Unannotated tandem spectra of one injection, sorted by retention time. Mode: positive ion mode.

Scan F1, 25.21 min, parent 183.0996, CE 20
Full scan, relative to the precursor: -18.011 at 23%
m/z (Th):
61.5922; 159.7007
height:
100; 100

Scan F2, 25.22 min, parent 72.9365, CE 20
m/z (Th):
43.3129; 58.6553; 72.9370
height:
25; 25; 100

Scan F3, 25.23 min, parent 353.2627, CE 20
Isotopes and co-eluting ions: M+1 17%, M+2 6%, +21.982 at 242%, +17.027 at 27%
m/z (Th):
57.0667; 72.8769; 98.9841; 135.0110; 141.1833; 161.9169; 283.1727
height:
100; 12; 64; 12; 12; 59; 41

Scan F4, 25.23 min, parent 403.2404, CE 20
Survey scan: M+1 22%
m/z (Th):
59.9224; 186.2221; 243.8941; 257.8110; 288.2493; 362.3215; 403.2399
height:
22; 22; 22; 56; 22; 22; 100

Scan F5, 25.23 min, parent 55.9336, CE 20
m/z (Th):
51.5728
height:
100

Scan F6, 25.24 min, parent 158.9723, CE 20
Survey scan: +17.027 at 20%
m/z (Th):
55.9344; 56.9431; 67.5790; 86.9999; 134.5439; 153.6105
height:
86; 100; 16; 16; 16; 16

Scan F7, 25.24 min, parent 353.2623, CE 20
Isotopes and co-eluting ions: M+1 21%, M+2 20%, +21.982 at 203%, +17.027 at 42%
m/z (Th):
45.0385; 57.0678; 135.0147; 193.1357; 242.1936; 244.9556
height:
92; 100; 17; 17; 17; 17

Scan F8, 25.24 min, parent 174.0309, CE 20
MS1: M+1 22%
m/z (Th):
55.9325; 66.6763; 72.2717; 91.8717; 113.3317
height:
100; 21; 21; 21; 21

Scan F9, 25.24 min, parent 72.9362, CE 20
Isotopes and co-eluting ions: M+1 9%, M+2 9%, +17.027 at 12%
m/z (Th):
43.8921; 55.9328; 61.7057
height:
17; 100; 17

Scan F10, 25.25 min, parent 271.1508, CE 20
m/z (Th):
43.0537; 55.0530; 97.0973; 100.0738; 118.0860; 122.0655; 142.0436; 201.9268; 260.9626
height:
100; 40; 63; 56; 54; 51; 42; 57; 34

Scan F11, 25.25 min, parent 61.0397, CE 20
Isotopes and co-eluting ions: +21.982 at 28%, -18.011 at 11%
m/z (Th):
52.3625
height:
100

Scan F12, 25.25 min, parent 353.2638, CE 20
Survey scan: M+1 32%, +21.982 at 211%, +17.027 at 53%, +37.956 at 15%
m/z (Th):
45.0324; 61.0406; 160.0346; 217.0830; 270.8504; 327.8840
height:
90; 100; 18; 92; 56; 70

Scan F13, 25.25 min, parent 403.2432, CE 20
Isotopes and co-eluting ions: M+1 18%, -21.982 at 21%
m/z (Th):
123.0889; 130.0496; 137.0184; 166.9150; 192.0844; 276.0399; 277.7686; 297.9003; 311.1637
height:
18; 100; 71; 80; 88; 75; 18; 92; 51

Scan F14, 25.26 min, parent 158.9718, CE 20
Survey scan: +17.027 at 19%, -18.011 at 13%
m/z (Th):
55.2398; 56.9420; 67.5596; 75.6507; 85.8864
height:
36; 100; 36; 36; 36

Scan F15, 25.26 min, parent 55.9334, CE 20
m/z (Th):
55.9346
height:
100

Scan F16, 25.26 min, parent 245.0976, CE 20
m/z (Th):
45.9610; 72.0887; 108.8984; 163.9393; 202.8392; 220.7498; 226.1676; 233.0023; 245.0983
height:
18; 100; 18; 18; 18; 18; 18; 18; 71

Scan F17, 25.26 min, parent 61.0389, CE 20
m/z (Th):
44.6891
height:
100

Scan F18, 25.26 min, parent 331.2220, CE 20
m/z (Th):
43.0176; 57.0713; 71.0844; 85.1013; 110.9752; 119.9394; 132.9028; 150.9141; 168.9232; 198.9341; 209.9610; 242.9916; 249.9469; 256.8799; 282.8979; 313.2740; 314.2817; 331.2189
height:
70; 70; 53; 51; 89; 67; 55; 47; 58; 56; 41; 47; 66; 45; 49; 45; 51; 100

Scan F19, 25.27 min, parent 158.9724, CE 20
m/z (Th):
56.9422; 56.9633; 75.6507; 77.1799; 93.2143; 95.7073; 112.3267; 112.5934; 155.8118
height:
100; 28; 7; 7; 7; 7; 7; 7; 7

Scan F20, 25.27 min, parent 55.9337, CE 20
m/z (Th):
43.7111; 55.9356
height:
30; 100

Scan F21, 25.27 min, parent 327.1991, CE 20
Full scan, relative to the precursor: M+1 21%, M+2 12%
m/z (Th):
44.9474; 47.9729; 90.0654; 90.9460; 150.9132; 191.1080; 200.9406; 223.0959; 252.2611; 281.7276; 310.2081
height:
23; 19; 100; 19; 53; 100; 57; 19; 19; 19; 19

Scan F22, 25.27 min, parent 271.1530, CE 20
m/z (Th):
55.0566; 55.9325; 57.0689; 60.9401; 135.9330; 143.1699; 149.9448; 212.9959; 245.1574; 254.2435; 266.0316
height:
81; 58; 74; 13; 13; 13; 43; 38; 13; 100; 13

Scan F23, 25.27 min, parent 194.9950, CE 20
m/z (Th):
45.0333; 74.1192; 139.0142; 182.3602
height:
100; 5; 5; 5

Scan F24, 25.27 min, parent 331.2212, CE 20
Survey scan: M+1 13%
m/z (Th):
43.0534; 55.0530; 55.9336; 160.9081; 169.8641; 169.9278; 176.9299; 178.9174; 184.1236; 210.9416; 235.0727; 239.2352; 240.9985; 246.0610; 269.8721; 270.8959; 296.0728; 331.2255
height:
88; 76; 57; 47; 12; 61; 59; 49; 42; 53; 51; 41; 43; 61; 39; 27; 43; 100

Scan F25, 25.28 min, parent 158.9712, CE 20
m/z (Th):
48.6722; 52.0151; 56.3952; 56.9430; 71.6943; 72.7053; 78.0328; 92.3514; 113.0823; 118.9137; 131.9062
height:
19; 19; 19; 85; 19; 19; 19; 19; 100; 19; 19

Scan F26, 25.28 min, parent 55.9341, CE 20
m/z (Th):
45.8119
height:
100

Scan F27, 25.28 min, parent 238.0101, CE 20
m/z (Th):
44.9893; 45.0329; 106.9911; 143.0420; 174.1454; 179.0625
height:
9; 100; 18; 4; 10; 20

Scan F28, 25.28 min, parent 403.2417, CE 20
m/z (Th):
80.1138; 163.9232; 167.9724; 193.9226; 296.9790; 362.8664; 368.3085; 380.9389; 381.4299; 403.2379
height:
18; 18; 100; 88; 53; 86; 18; 18; 18; 100

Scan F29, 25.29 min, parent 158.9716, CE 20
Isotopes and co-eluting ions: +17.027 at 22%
m/z (Th):
41.4205; 42.6535; 56.9419; 56.9658; 65.8677; 96.9816; 116.5739; 121.5020
height:
13; 13; 100; 48; 13; 13; 13; 15

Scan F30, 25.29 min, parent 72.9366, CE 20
m/z (Th):
55.9349; 65.6204; 72.9350
height:
100; 16; 54

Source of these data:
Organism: Homo sapiens
Mass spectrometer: Bruker TIMS tof MS
Preparation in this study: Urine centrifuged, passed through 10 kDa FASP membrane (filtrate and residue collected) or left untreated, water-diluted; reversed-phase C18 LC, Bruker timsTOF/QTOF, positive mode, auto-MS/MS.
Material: urine
Extract: FASP residue (concentrate)
This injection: chromatography: Reversed phase; Bruker Intensity Solo 1.8 C18-2 (2.1 × 100 mm 1.8 μm 90 Å)
Study: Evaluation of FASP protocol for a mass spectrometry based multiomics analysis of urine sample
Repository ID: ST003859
